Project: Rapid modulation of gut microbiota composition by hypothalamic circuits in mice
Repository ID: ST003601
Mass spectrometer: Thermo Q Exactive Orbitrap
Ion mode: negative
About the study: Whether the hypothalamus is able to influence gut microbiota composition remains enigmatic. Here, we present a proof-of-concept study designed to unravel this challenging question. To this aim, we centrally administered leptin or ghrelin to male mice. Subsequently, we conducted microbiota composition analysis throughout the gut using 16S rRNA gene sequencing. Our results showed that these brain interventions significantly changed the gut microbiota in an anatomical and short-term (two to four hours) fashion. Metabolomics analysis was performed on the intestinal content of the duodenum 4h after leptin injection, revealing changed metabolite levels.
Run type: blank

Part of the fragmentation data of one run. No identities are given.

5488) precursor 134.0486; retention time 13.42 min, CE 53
- 50.250/20%
- 51.565/23%
- 58.695/22%
- 84.940/24%
- 91.560/27%
- 94.153/27%
- 98.664/24%
- 107.038/28%
- 134.049/100%

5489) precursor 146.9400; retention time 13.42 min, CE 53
- 61.988/100%

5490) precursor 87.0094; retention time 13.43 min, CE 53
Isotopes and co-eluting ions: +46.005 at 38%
- 50.806/83%
- 55.351/100%
- 60.479/88%
- 78.734/100%

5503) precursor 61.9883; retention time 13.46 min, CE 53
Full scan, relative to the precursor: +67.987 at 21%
- 61.988/100%

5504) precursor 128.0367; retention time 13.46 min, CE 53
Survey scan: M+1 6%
- 55.329/9%
- 60.749/10%
- 76.296/9%
- 77.495/9%
- 89.622/10%
- 109.158/9%
- 128.037/100%

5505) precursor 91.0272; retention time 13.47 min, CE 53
- 50.764/76%
- 58.464/82%
- 63.051/100%
- 64.973/86%
- 66.287/83%
- 67.800/95%
- 67.812/89%
- 74.764/85%
- 83.687/98%

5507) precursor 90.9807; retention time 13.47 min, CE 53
- 54.250/91%
- 56.626/96%
- 58.982/94%
- 61.212/100%

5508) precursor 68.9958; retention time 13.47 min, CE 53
- 50.943/78%
- 51.832/75%
- 53.571/65%
- 63.875/100%
- 65.647/91%
- 65.650/89%

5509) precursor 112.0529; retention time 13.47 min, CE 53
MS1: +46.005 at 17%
- 59.517/20%
- 65.939/17%
- 69.169/21%
- 92.704/24%
- 112.053/100%

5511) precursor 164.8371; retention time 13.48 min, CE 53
- 73.615/33%
- 88.111/28%
- 91.531/30%
- 91.991/100%
- 164.837/79%

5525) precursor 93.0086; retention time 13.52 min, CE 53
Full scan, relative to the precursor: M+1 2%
- 51.510/40%
- 58.205/47%
- 61.974/45%
- 70.701/56%
- 93.010/100%

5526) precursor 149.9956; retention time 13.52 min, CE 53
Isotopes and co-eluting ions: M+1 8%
- 50.981/38%
- 66.978/41%
- 106.006/60%
- 109.107/57%
- 115.093/53%
- 149.996/100%

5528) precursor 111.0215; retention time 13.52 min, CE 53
- 68.883/46%
- 74.728/47%
- 82.807/60%
- 85.701/48%
- 98.227/57%
- 111.022/100%

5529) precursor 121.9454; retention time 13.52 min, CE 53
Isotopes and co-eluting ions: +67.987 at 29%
- 61.988/100%
- 91.992/46%
- 97.111/12%
- 112.141/11%
- 118.135/10%

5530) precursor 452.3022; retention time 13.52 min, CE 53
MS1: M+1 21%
- 60.573/85%
- 62.518/74%
- 76.326/86%
- 87.141/84%
- 102.665/98%
- 107.603/99%
- 130.829/98%
- 156.374/100%
- 220.924/98%

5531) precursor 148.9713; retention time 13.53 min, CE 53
- 61.988/100%
- 63.993/85%
- 64.080/29%
- 91.993/50%
- 99.862/28%
- 134.024/37%

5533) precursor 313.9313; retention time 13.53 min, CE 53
- 56.848/18%
- 61.988/100%
- 64.352/19%
- 79.348/18%
- 91.991/42%
- 101.691/20%
- 122.575/23%
- 139.534/23%
- 139.544/20%
- 177.218/20%

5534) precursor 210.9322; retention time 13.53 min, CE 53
- 50.734/41%
- 53.457/47%
- 68.990/48%
- 70.684/47%
- 85.282/57%
- 86.595/56%
- 91.990/100%
- 135.581/51%
- 179.379/59%

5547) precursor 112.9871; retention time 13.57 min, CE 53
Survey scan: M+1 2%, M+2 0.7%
- 68.996/100%

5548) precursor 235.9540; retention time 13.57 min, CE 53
- 61.988/100%

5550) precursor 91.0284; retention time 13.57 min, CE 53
- 59.436/94%
- 61.675/86%
- 63.683/85%
- 63.830/100%
- 64.002/93%
- 65.421/87%
- 85.731/93%

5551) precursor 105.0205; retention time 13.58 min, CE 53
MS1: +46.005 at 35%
- 55.728/15%
- 57.971/18%
- 59.014/100%
- 60.566/17%
- 64.426/19%

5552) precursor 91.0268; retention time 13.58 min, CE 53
- 56.590/69%
- 58.790/71%
- 60.223/67%
- 60.412/100%
- 60.482/69%
- 60.828/81%
- 62.263/79%
- 63.206/92%
- 74.778/82%
- 84.646/90%

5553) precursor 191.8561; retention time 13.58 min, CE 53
- 51.225/38%
- 52.064/49%
- 52.522/47%
- 53.606/46%
- 55.847/42%
- 61.988/80%
- 91.990/100%
- 155.292/54%

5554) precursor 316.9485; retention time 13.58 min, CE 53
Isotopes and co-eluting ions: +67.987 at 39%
- 61.988/60%
- 67.895/43%
- 91.004/43%
- 91.991/100%
- 99.035/41%
- 175.126/43%
- 183.220/48%
- 187.853/46%
- 209.753/48%

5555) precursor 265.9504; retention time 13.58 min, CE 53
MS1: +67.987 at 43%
- 61.988/100%
- 72.047/22%
- 80.080/21%
- 250.096/23%

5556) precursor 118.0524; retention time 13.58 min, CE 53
- 62.906/86%
- 65.013/82%
- 72.899/94%
- 91.990/98%
- 98.921/100%

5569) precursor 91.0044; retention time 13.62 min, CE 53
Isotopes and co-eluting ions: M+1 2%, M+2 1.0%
- 53.480/96%
- 53.625/81%
- 58.950/84%
- 59.469/96%
- 67.582/100%
- 81.365/96%

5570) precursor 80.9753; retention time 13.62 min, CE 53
- 50.127/81%
- 70.018/100%

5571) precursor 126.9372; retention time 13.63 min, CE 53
- 50.882/13%
- 57.514/16%
- 59.283/13%
- 63.273/15%
- 67.516/14%
- 82.947/100%
- 123.174/15%

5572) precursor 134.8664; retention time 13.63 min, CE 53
- 61.890/9%
- 65.015/25%
- 89.025/16%
- 92.026/51%
- 134.867/100%

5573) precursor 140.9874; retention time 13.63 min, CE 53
- 67.071/72%
- 68.748/74%
- 73.593/69%
- 93.295/75%
- 113.246/100%
- 117.988/82%
- 126.346/83%
- 127.736/76%

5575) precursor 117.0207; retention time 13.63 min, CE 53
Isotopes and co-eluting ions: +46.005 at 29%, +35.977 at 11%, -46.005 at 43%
- 50.247/14%
- 54.705/14%
- 61.817/18%
- 66.583/17%
- 67.171/14%
- 68.895/14%
- 73.030/100%
- 83.433/15%

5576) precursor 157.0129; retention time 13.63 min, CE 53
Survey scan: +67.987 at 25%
- 70.082/45%
- 89.025/100%
- 89.867/48%
- 117.109/39%

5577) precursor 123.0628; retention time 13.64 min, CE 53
- 63.742/48%
- 80.828/54%
- 91.992/100%
- 94.889/53%

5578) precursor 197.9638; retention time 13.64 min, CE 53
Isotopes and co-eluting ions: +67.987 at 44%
- 50.990/8%
- 54.920/7%
- 61.988/100%
- 72.073/8%
- 91.993/10%
- 180.049/9%
- 196.192/11%

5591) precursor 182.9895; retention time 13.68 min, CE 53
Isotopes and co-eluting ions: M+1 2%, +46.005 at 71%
- 68.996/100%
- 112.987/25%

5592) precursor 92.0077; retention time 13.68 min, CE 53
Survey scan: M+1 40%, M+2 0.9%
- 53.284/86%
- 62.442/84%
- 79.877/90%
- 84.799/100%

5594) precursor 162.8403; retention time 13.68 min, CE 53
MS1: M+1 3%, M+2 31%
- 61.988/62%
- 70.102/24%
- 77.922/23%
- 94.879/21%
- 115.137/29%
- 162.841/100%

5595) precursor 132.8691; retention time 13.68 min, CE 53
- 68.996/52%
- 91.991/20%
- 93.019/10%
- 132.869/100%

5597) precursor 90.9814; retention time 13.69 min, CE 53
- 53.419/83%
- 54.660/79%
- 57.053/71%
- 76.379/86%
- 80.755/100%
- 84.441/90%
- 89.232/86%

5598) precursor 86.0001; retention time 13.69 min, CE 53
- 50.597/20%
- 51.577/20%
- 57.274/20%
- 63.037/21%
- 86.000/100%

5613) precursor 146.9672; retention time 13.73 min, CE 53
- 61.988/100%

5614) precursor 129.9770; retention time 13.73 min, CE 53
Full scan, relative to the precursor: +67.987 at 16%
- 61.988/100%

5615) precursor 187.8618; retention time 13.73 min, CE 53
- 61.988/100%
- 91.993/7%
- 141.870/50%
- 159.880/39%
- 187.863/5%

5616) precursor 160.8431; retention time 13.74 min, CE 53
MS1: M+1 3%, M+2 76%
- 62.072/12%
- 78.087/13%
- 91.991/23%
- 145.980/15%
- 160.843/100%

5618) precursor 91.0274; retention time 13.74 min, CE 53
- 62.185/80%
- 82.262/100%

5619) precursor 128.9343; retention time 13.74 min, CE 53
- 62.042/22%
- 62.045/26%
- 66.710/22%
- 75.450/22%
- 84.944/100%
- 94.364/28%
- 94.370/23%

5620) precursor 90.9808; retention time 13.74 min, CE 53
- 53.082/89%
- 57.922/84%
- 60.977/96%
- 61.902/88%
- 67.959/81%
- 69.032/89%
- 72.929/95%
- 80.014/91%
- 84.011/89%
- 88.120/100%

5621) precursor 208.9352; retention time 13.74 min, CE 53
- 64.210/88%
- 73.021/81%
- 103.686/74%
- 108.000/70%
- 108.189/73%
- 145.495/76%
- 166.227/75%
- 179.619/100%

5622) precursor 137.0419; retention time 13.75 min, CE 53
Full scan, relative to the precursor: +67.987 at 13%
- 79.894/53%
- 91.990/69%
- 92.048/100%

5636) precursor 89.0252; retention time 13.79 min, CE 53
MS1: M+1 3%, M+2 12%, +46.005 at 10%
- 54.952/3%
- 61.026/3%
- 89.025/100%

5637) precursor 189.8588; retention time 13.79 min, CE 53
- 61.988/100%
- 91.990/7%
- 143.867/45%
- 161.877/34%

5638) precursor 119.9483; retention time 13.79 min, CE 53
- 61.988/100%
- 91.992/7%

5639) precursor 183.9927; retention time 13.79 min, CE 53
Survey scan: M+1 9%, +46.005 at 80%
- 68.996/100%
- 69.999/54%
- 91.989/12%
- 113.990/22%

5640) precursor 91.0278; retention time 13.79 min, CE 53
- 53.754/85%
- 55.285/69%
- 59.679/68%
- 69.185/80%
- 82.023/100%
- 83.290/97%
- 88.672/82%

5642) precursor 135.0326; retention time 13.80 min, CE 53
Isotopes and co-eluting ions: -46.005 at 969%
- 65.015/43%
- 66.010/13%
- 82.083/13%
- 89.025/23%
- 91.988/20%
- 92.026/100%
- 135.033/79%

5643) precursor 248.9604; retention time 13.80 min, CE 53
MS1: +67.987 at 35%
- 52.835/92%
- 57.662/83%
- 73.285/92%
- 74.200/91%
- 75.586/96%
- 130.708/100%
- 145.925/100%

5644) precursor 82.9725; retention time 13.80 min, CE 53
- 68.017/100%

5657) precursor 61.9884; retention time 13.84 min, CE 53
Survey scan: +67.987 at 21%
- 61.988/100%

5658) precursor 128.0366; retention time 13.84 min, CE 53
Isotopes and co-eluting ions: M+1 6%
- 51.528/8%
- 53.576/8%
- 54.241/13%
- 59.810/10%
- 77.546/11%
- 79.550/9%
- 85.586/9%
- 128.037/100%

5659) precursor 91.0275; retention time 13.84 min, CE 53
- 52.261/88%
- 63.212/100%
- 78.358/90%

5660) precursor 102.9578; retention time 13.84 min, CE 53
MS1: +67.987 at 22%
- 55.814/92%
- 77.364/100%

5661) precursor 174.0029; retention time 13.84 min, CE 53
- 54.496/6%
- 61.988/100%
- 80.697/7%
- 86.205/7%
- 89.883/6%
- 91.991/8%
- 104.672/9%

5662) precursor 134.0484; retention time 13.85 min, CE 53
- 58.951/24%
- 92.026/22%
- 107.038/43%
- 134.049/100%

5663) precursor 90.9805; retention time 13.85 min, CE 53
- 58.592/100%
- 62.321/95%
- 82.346/95%

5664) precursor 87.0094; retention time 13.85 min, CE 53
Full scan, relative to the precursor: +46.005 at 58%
- 54.894/80%
- 84.701/100%

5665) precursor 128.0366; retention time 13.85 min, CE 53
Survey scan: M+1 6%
- 55.970/22%
- 84.944/100%
- 91.991/49%
- 111.976/26%

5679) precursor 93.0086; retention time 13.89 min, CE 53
- 60.162/64%
- 64.807/62%
- 65.015/93%
- 67.771/66%
- 85.754/75%
- 93.010/100%

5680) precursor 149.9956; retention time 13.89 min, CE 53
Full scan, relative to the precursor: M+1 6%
- 59.269/80%
- 66.015/76%
- 72.724/83%
- 80.174/87%
- 108.751/100%
- 111.486/78%
- 120.102/96%

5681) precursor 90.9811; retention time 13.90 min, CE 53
- 54.990/82%
- 61.551/89%
- 64.874/90%
- 67.044/83%
- 74.633/95%
- 86.347/100%

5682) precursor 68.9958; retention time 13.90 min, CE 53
- 68.314/34%
- 69.010/100%

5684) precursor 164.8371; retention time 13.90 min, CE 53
- 78.960/65%
- 91.993/44%
- 118.845/39%
- 125.051/36%
- 164.837/100%

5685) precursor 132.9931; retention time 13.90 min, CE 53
- 61.929/24%
- 68.996/100%
- 79.114/27%
- 91.019/21%

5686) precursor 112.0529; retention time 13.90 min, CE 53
- 53.737/19%
- 88.913/23%
- 112.053/100%

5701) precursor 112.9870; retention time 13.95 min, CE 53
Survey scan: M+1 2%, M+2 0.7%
- 68.996/100%

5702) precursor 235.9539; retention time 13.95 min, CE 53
- 61.988/100%

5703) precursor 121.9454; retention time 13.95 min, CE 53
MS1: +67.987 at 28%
- 61.988/100%
- 83.984/12%
- 89.907/8%
- 108.098/9%

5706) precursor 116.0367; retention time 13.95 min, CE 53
- 54.159/100%
- 71.217/100%

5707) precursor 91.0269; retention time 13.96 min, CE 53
- 60.609/95%
- 62.951/93%
- 63.552/90%
- 63.766/94%
- 80.597/100%

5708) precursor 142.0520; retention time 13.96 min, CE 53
- 55.544/73%
- 57.259/72%
- 59.319/81%
- 62.260/96%
- 63.521/78%
- 77.099/90%
- 78.493/98%
- 86.707/99%
- 94.492/92%
- 139.766/100%

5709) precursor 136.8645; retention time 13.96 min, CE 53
- 50.009/23%
- 76.012/26%
- 84.090/24%
- 91.991/50%
- 92.049/29%
- 127.845/26%
- 136.864/100%

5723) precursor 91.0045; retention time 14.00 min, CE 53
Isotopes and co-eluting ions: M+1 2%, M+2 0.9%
- 57.093/85%
- 63.872/79%
- 65.501/83%
- 65.920/82%
- 71.910/83%
- 82.656/100%

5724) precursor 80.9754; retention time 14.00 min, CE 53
- 51.404/74%
- 59.234/94%
- 78.788/100%

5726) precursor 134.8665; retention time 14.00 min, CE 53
- 65.015/55%
- 66.010/19%
- 89.025/15%
- 91.991/14%
- 92.026/97%
- 134.867/100%

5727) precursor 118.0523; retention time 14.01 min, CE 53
- 50.058/25%
- 52.678/27%
- 57.454/36%
- 74.025/100%
- 105.252/37%
- 116.284/47%
- 118.053/38%

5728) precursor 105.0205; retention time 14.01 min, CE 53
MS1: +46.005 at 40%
- 51.017/19%
- 59.012/19%
- 59.014/100%
- 91.990/29%

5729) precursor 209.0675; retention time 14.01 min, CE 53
- 53.961/56%
- 87.115/56%
- 91.992/100%
- 95.046/68%
- 204.008/67%

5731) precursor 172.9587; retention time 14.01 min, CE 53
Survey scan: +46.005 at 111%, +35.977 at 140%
- 68.954/14%
- 76.970/30%
- 82.080/12%
- 128.880/34%
- 139.982/14%
- 154.949/100%

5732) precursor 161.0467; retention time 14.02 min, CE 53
- 51.789/46%
- 91.990/100%
- 102.436/53%
- 141.649/54%

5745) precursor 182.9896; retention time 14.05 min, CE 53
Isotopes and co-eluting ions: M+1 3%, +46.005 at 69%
- 68.996/100%
- 112.987/24%

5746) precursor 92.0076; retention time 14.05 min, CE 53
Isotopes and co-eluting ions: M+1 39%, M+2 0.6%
- 64.987/94%
- 71.062/100%

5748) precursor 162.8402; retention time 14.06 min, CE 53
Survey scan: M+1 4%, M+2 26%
- 61.988/41%
- 63.114/16%
- 65.393/16%
- 69.786/14%
- 91.991/23%
- 106.344/15%
- 118.528/19%
- 124.779/17%
- 135.557/15%
- 162.840/100%

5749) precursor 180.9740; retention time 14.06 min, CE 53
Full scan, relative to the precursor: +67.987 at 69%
- 52.290/65%
- 52.856/58%
- 54.438/63%
- 58.709/60%
- 63.584/74%
- 73.381/63%
- 92.921/86%
- 106.152/69%
- 112.987/100%
- 118.932/78%

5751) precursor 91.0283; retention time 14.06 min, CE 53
- 84.760/100%

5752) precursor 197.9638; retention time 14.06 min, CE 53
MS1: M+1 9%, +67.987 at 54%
- 61.988/100%
- 91.992/7%
- 103.978/7%
- 195.089/8%

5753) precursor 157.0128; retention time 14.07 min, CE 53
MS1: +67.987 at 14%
- 66.026/45%
- 70.332/46%
- 89.025/100%
- 91.990/66%

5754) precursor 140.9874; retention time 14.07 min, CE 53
- 58.348/96%
- 126.922/94%
- 134.410/100%

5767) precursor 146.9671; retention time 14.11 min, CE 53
- 61.988/100%

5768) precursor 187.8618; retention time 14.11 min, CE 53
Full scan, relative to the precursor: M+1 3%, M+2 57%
- 61.988/100%
- 91.992/6%
- 141.869/64%
- 159.880/36%
- 187.863/6%
